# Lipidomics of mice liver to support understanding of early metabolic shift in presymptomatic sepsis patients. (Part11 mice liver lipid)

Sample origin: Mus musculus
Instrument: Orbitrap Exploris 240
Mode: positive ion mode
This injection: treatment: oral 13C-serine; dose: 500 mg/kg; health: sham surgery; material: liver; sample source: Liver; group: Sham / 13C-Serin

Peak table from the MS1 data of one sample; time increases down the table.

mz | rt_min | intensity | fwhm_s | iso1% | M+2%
301.216 | 1.22 | 2.0e5 | 5 | - | -
282.279 | 1.23 | 1.1e6 | 3 | 24 | 8
300.290 | 1.23 | 7.1e5 | 3 | 26 | 8
458.348 | 1.24 | 1.9e5 | 3 | - | -
414.321 | 1.27 | 2.8e5 | 4 | 30 | -
284.331 | 1.28 | 1.4e6 | 3 | 20 | -
330.337 | 1.29 | 5.2e5 | 3 | 22 | -
370.295 | 1.30 | 5.9e5 | 4 | 22 | -
293.248 | 1.32 | 3.5e5 | 4 | 20 | -
400.342 | 1.32 | 2.9e5 | 4 | - | -
644.494 | 1.32 | 2.2e5 | 3 | - | -
523.359 | 1.33 | 1.7e6 | 3 | - | -
580.361 | 1.33 | 2.0e5 | 5 | 51 | -
580.292 | 1.34 | 7.1e5 | 4 | 43 | 9
606.295 | 1.34 | 5.0e5 | 3 | - | -
600.469 | 1.34 | 4.2e5 | 3 | 24 | -
442.368 | 1.34 | 3.2e5 | 3 | - | -
478.330 | 1.34 | 2.5e5 | 4 | 51 | -
602.275 | 1.34 | 2.1e5 | 4 | - | -
518.322 | 1.35 | 2.2e6 | 3 | 29 | -
634.291 | 1.35 | 1.4e6 | 3 | 31 | 7
534.295 | 1.35 | 3.6e5 | 3 | 31 | -
302.305 | 1.35 | 2.7e5 | 4 | - | -
650.265 | 1.35 | 2.2e5 | 3 | - | -
438.379 | 1.35 | 1.9e5 | 9 | - | -
309.242 | 1.36 | 4.4e5 | 6 | - | -
300.145 | 1.37 | 3.3e5 | 37 | - | -
594.377 | 1.37 | 2.1e5 | 4 | - | -
449.079 | 1.38 | 6.9e5 | 3 | - | -
431.068 | 1.38 | 4.6e5 | 5 | - | -
426.358 | 1.39 | 5.9e5 | 3 | - | -
528.392 | 1.40 | 6.3e5 | 4 | - | -
507.170 | 1.40 | 4.6e5 | 4 | - | -
436.283 | 1.40 | 3.9e5 | 5 | - | -
512.416 | 1.40 | 3.4e5 | 7 | - | -
494.173 | 1.41 | 2.4e6 | 5 | 43 | 27
227.022 | 1.41 | 2.4e6 | 3 | - | -
248.059 | 1.41 | 2.1e6 | 3 | - | -
203.086 | 1.41 | 2.1e6 | 3 | - | -
207.033 | 1.41 | 1.7e6 | 3 | - | -
282.051 | 1.41 | 1.6e6 | 3 | - | -
375.096 | 1.41 | 1.0e6 | 3 | - | -
283.049 | 1.41 | 9.5e5 | 4 | - | -
229.001 | 1.41 | 8.8e5 | 3 | - | -
226.042 | 1.41 | 8.7e5 | 3 | - | -
341.109 | 1.41 | 7.9e5 | 3 | - | -
283.030 | 1.41 | 6.8e5 | 3 | - | -
227.449 | 1.41 | 5.6e5 | 4 | - | -
250.038 | 1.41 | 5.3e5 | 3 | - | -
342.336 | 1.41 | 5.3e5 | 3 | - | -
350.892 | 1.41 | 4.1e5 | 35 | - | -
482.405 | 1.41 | 3.6e5 | 14 | - | -
241.074 | 1.42 | 7.5e5 | 4 | - | -
623.064 | 1.42 | 7.3e5 | 3 | - | -
462.147 | 1.42 | 6.7e5 | 3 | - | -
552.196 | 1.42 | 5.7e5 | 5 | - | -
227.040 | 1.42 | 5.2e5 | 3 | - | -
322.078 | 1.42 | 4.8e5 | 3 | - | -
674.170 | 1.42 | 3.7e5 | 5 | - | -
548.301 | 1.44 | 1.2e6 | 3 | 42 | -
256.300 | 1.44 | 6.8e5 | 4 | - | -
576.332 | 1.44 | 5.9e5 | 5 | - | -
489.108 | 1.44 | 4.4e5 | 3 | - | -
468.390 | 1.44 | 3.9e5 | 5 | - | -
526.431 | 1.44 | 2.9e5 | 18 | - | -
360.363 | 1.45 | 3.4e5 | 71 | - | -
636.424 | 1.45 | 2.4e5 | 3 | - | -
214.918 | 1.46 | 4.0e5 | 32 | - | -
487.352 | 1.47 | 4.5e5 | 3 | - | -
424.363 | 1.47 | 3.2e5 | 3 | - | -
502.290 | 1.49 | 2.5e5 | 3 | - | -
368.352 | 1.50 | 8.1e5 | 4 | 26 | -
387.205 | 1.50 | 2.5e5 | 3 | 12 | -
363.310 | 1.50 | 2.2e5 | 3 | 22 | -
523.097 | 1.51 | 1.3e6 | 3 | 48 | 31
540.124 | 1.51 | 9.3e5 | 3 | 51 | 31
505.087 | 1.51 | 4.7e5 | 3 | 39 | 28
568.155 | 1.51 | 4.4e5 | 3 | 58 | 38
412.379 | 1.55 | 3.4e5 | 3 | 34 | -
355.070 | 1.56 | 1.4e6 | 3 | 28 | 17
373.080 | 1.56 | 2.9e5 | 3 | 30 | -
654.332 | 1.57 | 1.0e6 | 4 | 40 | 9
710.395 | 1.57 | 4.9e5 | 3 | 44 | 10
682.363 | 1.57 | 3.9e5 | 4 | 39 | 10
637.305 | 1.57 | 3.5e5 | 3 | 32 | -
510.356 | 1.59 | 6.1e5 | 5 | 29 | 6
259.206 | 1.63 | 7.1e5 | 3 | 24 | -
504.390 | 1.66 | 1.9e5 | 3 | 34 | -
219.174 | 1.67 | 3.3e5 | 8 | - | -
505.087 | 1.71 | 4.8e5 | 4 | 47 | 29
523.097 | 1.71 | 4.7e5 | 6 | 49 | 30
540.124 | 1.71 | 4.4e5 | 4 | 45 | 31
568.156 | 1.71 | 2.7e5 | 7 | 50 | 34
650.439 | 1.72 | 3.8e5 | 7 | 44 | 11
462.313 | 1.74 | 2.4e5 | 3 | 24 | -
312.363 | 1.80 | 2.4e5 | 4 | 20 | -
232.928 | 1.80 | 1.9e5 | 31 | - | -
382.368 | 1.81 | 1.1e6 | 4 | 24 | -
358.368 | 1.81 | 5.3e5 | 4 | 23 | -
300.290 | 1.83 | 3.4e5 | 3 | 18 | -
523.097 | 1.87 | 9.4e5 | 3 | 50 | 31
540.124 | 1.87 | 2.6e5 | 4 | 51 | 42
568.156 | 1.88 | 3.4e5 | 3 | 45 | 33
608.324 | 1.90 | 3.1e5 | 5 | 29 | -
546.353 | 1.91 | 5.6e5 | 4 | 32 | 7
427.303 | 1.91 | 4.6e5 | 4 | 24 | -
387.310 | 1.91 | 2.7e5 | 3 | 27 | -
662.322 | 1.91 | 2.0e5 | 3 | 34 | -
286.229 | 1.97 | 2.0e6 | 2 | - | -
269.226 | 1.97 | 1.3e6 | 3 | - | -
255.211 | 1.97 | 1.3e6 | 3 | - | -
298.347 | 1.98 | 1.7e6 | 4 | - | -
227.022 | 1.99 | 1.1e6 | 5 | - | -
281.053 | 2.00 | 2.4e6 | 4 | - | -
225.061 | 2.00 | 2.1e6 | 4 | - | -
447.118 | 2.00 | 1.8e6 | 4 | - | -
248.059 | 2.00 | 1.7e6 | 4 | - | -
626.214 | 2.00 | 1.1e6 | 5 | - | -
581.189 | 2.00 | 1.1e6 | 5 | - | -
267.000 | 2.00 | 9.9e5 | 4 | - | -
503.107 | 2.01 | 1.7e6 | 4 | - | -
224.063 | 2.01 | 1.7e6 | 5 | - | -
227.450 | 2.01 | 1.5e6 | 4 | - | -
598.188 | 2.01 | 5.7e5 | 5 | - | -
518.368 | 2.03 | 8.8e5 | 3 | - | -
523.324 | 2.04 | 4.8e5 | 2 | - | -
415.236 | 2.05 | 4.5e5 | 2 | - | -
546.400 | 2.05 | 2.9e5 | 2 | - | -
285.221 | 2.06 | 3.2e5 | 3 | - | -
540.123 | 2.08 | 4.4e5 | 3 | 46 | -
587.389 | 2.08 | 2.2e5 | 3 | 38 | -
232.928 | 2.08 | 2.0e5 | 5 | - | -
523.097 | 2.09 | 4.4e5 | 3 | 42 | 29
597.116 | 2.09 | 3.5e5 | 4 | 55 | -
568.156 | 2.09 | 2.4e5 | 3 | 39 | -
508.340 | 2.09 | 2.0e5 | 3 | - | -
615.143 | 2.10 | 3.1e5 | 11 | - | -
452.395 | 2.10 | 2.0e5 | 7 | - | -
690.533 | 2.15 | 1.9e6 | 5 | - | -
483.226 | 2.15 | 1.1e6 | 5 | 22 | -
399.259 | 2.15 | 4.9e5 | 4 | 25 | -
473.196 | 2.15 | 2.7e5 | 6 | 21 | 49
669.547 | 2.15 | 2.3e5 | 3 | 40 | -
551.213 | 2.15 | 2.2e5 | 6 | - | -
707.503 | 2.16 | 2.3e6 | 5 | 40 | 14
685.521 | 2.16 | 1.0e6 | 4 | 27 | -
713.511 | 2.16 | 1.0e6 | 3 | 37 | -
313.274 | 2.16 | 9.6e5 | 5 | 19 | -
331.284 | 2.16 | 9.5e5 | 3 | 15 | -
797.476 | 2.16 | 7.5e5 | 4 | 48 | -
735.485 | 2.16 | 7.4e5 | 3 | 32 | 31
499.189 | 2.16 | 6.7e5 | 5 | 24 | -
683.543 | 2.16 | 5.4e5 | 3 | 37 | -
706.507 | 2.16 | 5.1e5 | 5 | - | -
371.240 | 2.16 | 4.6e5 | 5 | 22 | -
769.471 | 2.16 | 4.3e5 | 3 | 29 | -
515.397 | 2.16 | 4.2e5 | 3 | 51 | -
401.247 | 2.16 | 4.1e5 | 6 | 26 | -
729.536 | 2.16 | 3.8e5 | 3 | 55 | 29
762.505 | 2.16 | 3.4e5 | 3 | 35 | -
875.472 | 2.16 | 3.3e5 | 4 | 41 | -
712.590 | 2.16 | 3.1e5 | 4 | - | -
369.241 | 2.16 | 2.9e5 | 5 | 30 | -
791.453 | 2.16 | 2.7e5 | 5 | 50 | 36
545.195 | 2.16 | 2.6e5 | 5 | - | -
729.487 | 2.16 | 2.6e5 | 3 | - | -
815.478 | 2.16 | 2.3e5 | 4 | 52 | -
373.081 | 2.16 | 2.1e5 | 5 | - | -
865.444 | 2.16 | 2.0e5 | 5 | 36 | -
447.099 | 2.17 | 5.6e5 | 4 | 44 | 30
690.474 | 2.17 | 3.8e5 | 5 | 32 | -
567.177 | 2.17 | 3.0e5 | 6 | - | -
236.168 | 2.17 | 2.7e5 | 6 | - | -
437.219 | 2.17 | 2.7e5 | 5 | 27 | -
651.537 | 2.17 | 2.4e5 | 3 | 46 | -
429.089 | 2.17 | 2.4e5 | 4 | 36 | 26
819.458 | 2.17 | 2.2e5 | 5 | 62 | -
331.248 | 2.17 | 1.9e5 | 6 | - | -
713.611 | 2.19 | 6.8e5 | 5 | - | -
742.637 | 2.20 | 1.6e6 | 7 | 51 | 11
728.622 | 2.20 | 5.4e5 | 5 | 46 | -
741.640 | 2.20 | 3.7e5 | 7 | - | -
467.199 | 2.20 | 1.9e5 | 7 | - | -
614.143 | 2.21 | 5.5e5 | 4 | - | -
597.116 | 2.21 | 3.6e5 | 4 | 52 | 37
616.142 | 2.21 | 2.0e5 | 11 | - | -
431.384 | 2.22 | 2.3e6 | 3 | 24 | -
228.196 | 2.22 | 1.3e6 | 4 | 12 | -
408.308 | 2.22 | 8.2e5 | 4 | 28 | -
445.400 | 2.22 | 7.7e5 | 3 | 34 | -
424.283 | 2.22 | 4.1e5 | 4 | 31 | -
226.180 | 2.22 | 2.3e5 | 4 | - | -
244.191 | 2.22 | 2.2e5 | 3 | - | -
355.070 | 2.23 | 2.5e6 | 4 | 32 | 19
459.416 | 2.23 | 1.3e6 | 3 | 31 | -
476.217 | 2.23 | 1.1e6 | 3 | 36 | 22
448.185 | 2.23 | 6.6e5 | 4 | 36 | 21
250.178 | 2.23 | 4.1e5 | 3 | - | -
505.086 | 2.23 | 2.8e5 | 5 | - | -
375.096 | 2.23 | 2.6e5 | 4 | - | -
211.169 | 2.23 | 2.2e5 | 4 | - | -
617.399 | 2.24 | 6.9e5 | 5 | 36 | 8
690.141 | 2.25 | 6.1e5 | 4 | 52 | 43
350.893 | 2.25 | 2.5e5 | 9 | - | -
568.155 | 2.26 | 6.2e5 | 6 | - | -
569.156 | 2.26 | 4.2e5 | 4 | 50 | 16
718.172 | 2.26 | 3.7e5 | 4 | 64 | 44
540.124 | 2.27 | 1.2e6 | 5 | 44 | 32
523.097 | 2.27 | 9.2e5 | 5 | 44 | 31
561.053 | 2.27 | 1.9e5 | 5 | 30 | 40
445.120 | 2.31 | 3.6e5 | 5 | - | -
538.387 | 2.31 | 3.0e5 | 5 | 30 | -
725.278 | 2.32 | 4.5e5 | 3 | 56 | 34
623.064 | 2.34 | 2.5e5 | 4 | 39 | 29
519.139 | 2.35 | 8.9e5 | 5 | 49 | 33
463.131 | 2.35 | 5.5e5 | 4 | 41 | 28
480.157 | 2.35 | 5.1e5 | 4 | 40 | 28
547.083 | 2.35 | 3.6e5 | 4 | 40 | 27
704.192 | 2.35 | 3.5e5 | 5 | 68 | 53
424.415 | 2.35 | 2.6e5 | 4 | 29 | -
587.389 | 2.36 | 4.7e5 | 5 | 44 | 8
579.106 | 2.37 | 2.0e5 | 5 | 48 | 30
597.116 | 2.38 | 3.2e5 | 5 | 55 | 41
371.240 | 2.38 | 2.7e5 | 3 | 17 | -
614.143 | 2.38 | 2.5e5 | 10 | 55 | -
466.426 | 2.38 | 2.0e5 | 4 | 31 | -
643.414 | 2.39 | 1.9e6 | 7 | 44 | 9
690.141 | 2.39 | 5.4e5 | 3 | 53 | 44
718.172 | 2.41 | 2.5e5 | 3 | 66 | 47
429.089 | 2.42 | 2.3e6 | 4 | 37 | 24
447.099 | 2.42 | 1.1e6 | 4 | 37 | 22
559.132 | 2.42 | 4.9e5 | 4 | 53 | 33
445.400 | 2.42 | 4.4e5 | 4 | 28 | -
297.082 | 2.42 | 4.1e5 | 5 | - | -
596.223 | 2.42 | 4.0e5 | 4 | 50 | 30
575.105 | 2.42 | 3.7e5 | 5 | 48 | 36
299.062 | 2.42 | 2.4e5 | 5 | 23 | 18
424.282 | 2.42 | 2.3e5 | 4 | 28 | -
408.309 | 2.42 | 1.9e5 | 5 | 23 | -
582.207 | 2.43 | 2.1e6 | 4 | 53 | 33
431.384 | 2.43 | 1.5e6 | 4 | 28 | 3
459.416 | 2.43 | 1.0e6 | 4 | 29 | 5
228.196 | 2.43 | 8.0e5 | 4 | 15 | -
244.191 | 2.43 | 3.1e5 | 4 | 15 | -
250.178 | 2.43 | 1.9e5 | 4 | - | -
484.436 | 2.46 | 2.4e5 | 4 | 30 | -
601.404 | 2.48 | 2.9e5 | 4 | 43 | -
614.143 | 2.54 | 3.7e5 | 5 | 55 | 42
597.116 | 2.54 | 2.5e5 | 5 | 56 | 39
447.099 | 2.58 | 1.4e6 | 3 | 39 | 23
469.081 | 2.58 | 1.4e6 | 3 | 39 | 26
429.089 | 2.58 | 9.7e5 | 3 | 34 | 22
464.126 | 2.58 | 7.4e5 | 4 | 41 | 28
485.055 | 2.58 | 4.5e5 | 3 | 41 | 32
547.402 | 2.58 | 3.5e5 | 4 | 44 | -
474.313 | 2.58 | 2.1e5 | 4 | 34 | -
519.371 | 2.58 | 2.1e5 | 4 | 29 | -
340.394 | 2.62 | 4.0e5 | 4 | 26 | -
627.419 | 2.64 | 1.5e6 | 5 | 44 | 11
410.399 | 2.64 | 5.4e5 | 4 | 33 | -
519.139 | 2.64 | 2.6e5 | 5 | 49 | -
582.208 | 2.78 | 2.7e5 | 5 | 49 | 32
519.139 | 2.79 | 2.7e5 | 5 | - | -
455.334 | 2.80 | 2.0e5 | 5 | 27 | -
343.263 | 2.81 | 2.6e5 | 5 | 24 | -
388.394 | 2.86 | 5.7e5 | 51 | - | -
653.120 | 2.90 | 1.6e6 | 6 | - | -
630.261 | 2.91 | 2.1e6 | 5 | - | -
429.089 | 2.91 | 2.0e6 | 5 | - | -
268.978 | 2.91 | 1.6e6 | 5 | - | -
299.062 | 2.92 | 2.7e6 | 4 | - | -
357.067 | 2.92 | 2.4e6 | 4 | - | -
285.010 | 2.92 | 2.1e6 | 3 | - | -
297.083 | 2.92 | 1.9e6 | 5 | - | -
227.449 | 2.92 | 1.7e6 | 5 | - | -
227.022 | 2.92 | 1.6e6 | 4 | - | -
359.028 | 2.92 | 1.4e6 | 3 | - | -
207.033 | 2.92 | 1.1e6 | 5 | - | -
655.206 | 2.93 | 1.6e6 | 6 | - | -
282.905 | 3.00 | 3.6e5 | 9 | - | -
642.174 | 3.00 | 3.5e5 | 4 | 46 | -
232.928 | 3.00 | 2.4e5 | 9 | - | -
747.592 | 3.01 | 6.4e5 | 3 | 50 | -
443.268 | 3.01 | 4.9e5 | 4 | - | -
588.418 | 3.02 | 5.5e5 | 4 | 38 | -
515.329 | 3.02 | 5.3e5 | 3 | 30 | -
300.145 | 3.02 | 3.9e5 | 44 | - | -
579.105 | 3.02 | 2.0e5 | 3 | 60 | 35
371.240 | 3.03 | 5.8e5 | 4 | - | -
236.168 | 3.03 | 2.3e5 | 4 | - | -
614.142 | 3.04 | 1.5e6 | 5 | 43 | 34
288.922 | 3.07 | 2.4e5 | 9 | - | -
688.161 | 3.08 | 4.2e5 | 5 | 67 | 56
671.135 | 3.08 | 2.7e5 | 4 | - | -
672.135 | 3.08 | 2.1e5 | 5 | 68 | 38
319.263 | 3.09 | 4.8e5 | 3 | 26 | -
764.159 | 3.12 | 4.6e5 | 3 | - | -
765.159 | 3.12 | 3.8e5 | 3 | 64 | -
595.208 | 3.12 | 2.4e5 | 7 | - | -
591.463 | 3.13 | 4.2e5 | 3 | 20 | -
429.279 | 3.13 | 4.1e5 | 6 | - | -
236.168 | 3.13 | 2.7e5 | 6 | - | -
654.332 | 3.13 | 2.3e5 | 5 | 24 | -
465.250 | 3.13 | 2.0e5 | 6 | - | -
453.254 | 3.13 | 1.9e5 | 5 | - | -
739.606 | 3.14 | 2.5e6 | 3 | 52 | -
741.640 | 3.14 | 2.3e6 | 3 | - | -
763.565 | 3.14 | 1.8e6 | 5 | 46 | 17
359.316 | 3.14 | 1.5e6 | 4 | 26 | -
746.595 | 3.14 | 1.3e6 | 5 | - | -
741.582 | 3.14 | 1.2e6 | 3 | 41 | 15
341.305 | 3.14 | 1.1e6 | 5 | 32 | -
397.272 | 3.14 | 9.0e5 | 3 | 18 | -
791.547 | 3.14 | 8.0e5 | 3 | 51 | 34
770.535 | 3.14 | 4.7e5 | 3 | 51 | -
785.599 | 3.14 | 4.5e5 | 3 | 52 | -
557.443 | 3.14 | 4.5e5 | 5 | - | -
818.566 | 3.14 | 3.5e5 | 3 | 54 | -
527.220 | 3.14 | 3.4e5 | 6 | 23 | -
331.248 | 3.14 | 3.2e5 | 5 | - | -
1037.828 | 3.14 | 3.0e5 | 3 | 75 | -
825.535 | 3.14 | 2.8e5 | 3 | 59 | -
785.548 | 3.14 | 2.6e5 | 5 | 52 | -
931.533 | 3.14 | 2.2e5 | 5 | 43 | -
507.366 | 3.14 | 2.1e5 | 5 | - | -
274.274 | 3.14 | 2.0e5 | 14 | - | -
769.574 | 3.15 | 1.6e6 | 3 | 43 | 11
511.256 | 3.15 | 1.3e6 | 5 | 27 | -
371.240 | 3.15 | 8.3e5 | 5 | 19 | -
853.538 | 3.15 | 7.7e5 | 5 | 52 | 16
427.290 | 3.15 | 4.6e5 | 5 | 35 | 14
780.517 | 3.15 | 3.1e5 | 3 | 42 | -
762.570 | 3.15 | 3.0e5 | 5 | - | -
768.578 | 3.15 | 2.9e5 | 3 | - | -
847.516 | 3.15 | 2.6e5 | 5 | - | -
875.520 | 3.15 | 2.6e5 | 5 | 66 | 22
768.651 | 3.15 | 2.5e5 | 3 | - | -
376.342 | 3.15 | 2.4e5 | 3 | - | -
502.410 | 3.15 | 2.0e5 | 4 | - | -
501.227 | 3.16 | 2.6e5 | 6 | 25 | -
579.244 | 3.16 | 2.6e5 | 6 | - | -
848.517 | 3.16 | 2.5e5 | 8 | 66 | -
690.137 | 3.16 | 2.2e5 | 3 | 53 | 55
770.668 | 3.17 | 1.9e6 | 5 | 45 | 13
798.699 | 3.17 | 1.5e6 | 6 | 47 | 13
784.685 | 3.17 | 5.9e5 | 5 | 39 | -
769.672 | 3.17 | 4.3e5 | 5 | - | -
338.342 | 3.17 | 2.0e5 | 15 | - | -
797.702 | 3.18 | 4.0e5 | 5 | - | -
336.326 | 3.18 | 3.1e5 | 3 | - | -
304.300 | 3.18 | 2.3e5 | 31 | - | -
350.254 | 3.18 | 2.0e5 | 15 | - | -
424.342 | 3.18 | 1.9e5 | 3 | - | -
642.175 | 3.19 | 5.0e5 | 3 | - | -
643.176 | 3.19 | 3.5e5 | 3 | 57 | -
480.405 | 3.19 | 2.8e5 | 3 | - | -
598.116 | 3.19 | 2.1e5 | 5 | 58 | -
772.464 | 3.19 | 2.0e5 | 3 | 64 | -
593.158 | 3.21 | 9.6e5 | 5 | - | -
597.116 | 3.21 | 3.0e5 | 7 | - | -
716.401 | 3.21 | 2.0e5 | 3 | - | -
595.157 | 3.22 | 3.1e5 | 5 | - | -
440.358 | 3.22 | 1.9e5 | 26 | - | -
429.089 | 3.23 | 1.9e6 | 3 | 31 | 20
505.178 | 3.23 | 9.3e5 | 4 | - | -
449.115 | 3.23 | 8.2e5 | 4 | 22 | -
506.178 | 3.23 | 5.6e5 | 4 | 51 | -
564.251 | 3.23 | 4.3e5 | 4 | 53 | 38
203.086 | 3.23 | 3.7e5 | 5 | - | -
660.202 | 3.23 | 3.5e5 | 3 | - | -
438.379 | 3.23 | 2.5e5 | 42 | - | -
512.416 | 3.23 | 2.1e5 | 42 | - | -
359.029 | 3.23 | 2.0e5 | 5 | - | -
658.202 | 3.24 | 6.1e5 | 3 | - | -
659.203 | 3.24 | 4.3e5 | 3 | - | -
413.266 | 3.24 | 3.6e5 | 4 | 34 | -
635.129 | 3.24 | 3.5e5 | 3 | 48 | -
631.171 | 3.24 | 2.5e5 | 3 | - | -
672.220 | 3.24 | 2.2e5 | 3 | - | -
686.237 | 3.24 | 1.9e5 | 3 | - | -
575.105 | 3.25 | 1.6e6 | 4 | 51 | 38
391.284 | 3.25 | 4.7e5 | 4 | 29 | -
537.149 | 3.25 | 4.3e5 | 5 | - | -
464.374 | 3.25 | 3.2e5 | 5 | 45 | -
436.342 | 3.25 | 2.3e5 | 5 | - | -
559.131 | 3.26 | 2.1e6 | 4 | 48 | 32
447.099 | 3.26 | 1.6e6 | 4 | 36 | 23
503.108 | 3.26 | 1.5e6 | 5 | 42 | 33
596.223 | 3.26 | 9.4e5 | 4 | 58 | 29
415.037 | 3.26 | 4.9e5 | 4 | 30 | 22
538.148 | 3.26 | 2.6e5 | 5 | - | -
621.102 | 3.26 | 2.1e5 | 3 | - | -
524.130 | 3.27 | 1.5e6 | 4 | 48 | 32
507.103 | 3.27 | 1.1e6 | 3 | 42 | 26
778.211 | 3.27 | 7.9e5 | 3 | 67 | 49
299.062 | 3.27 | 2.3e5 | 4 | - | -
505.086 | 3.27 | 2.1e5 | 3 | - | -
552.160 | 3.27 | 1.9e5 | 3 | - | -
656.226 | 3.28 | 1.5e6 | 8 | 60 | 35
568.192 | 3.28 | 1.1e6 | 3 | 42 | 30
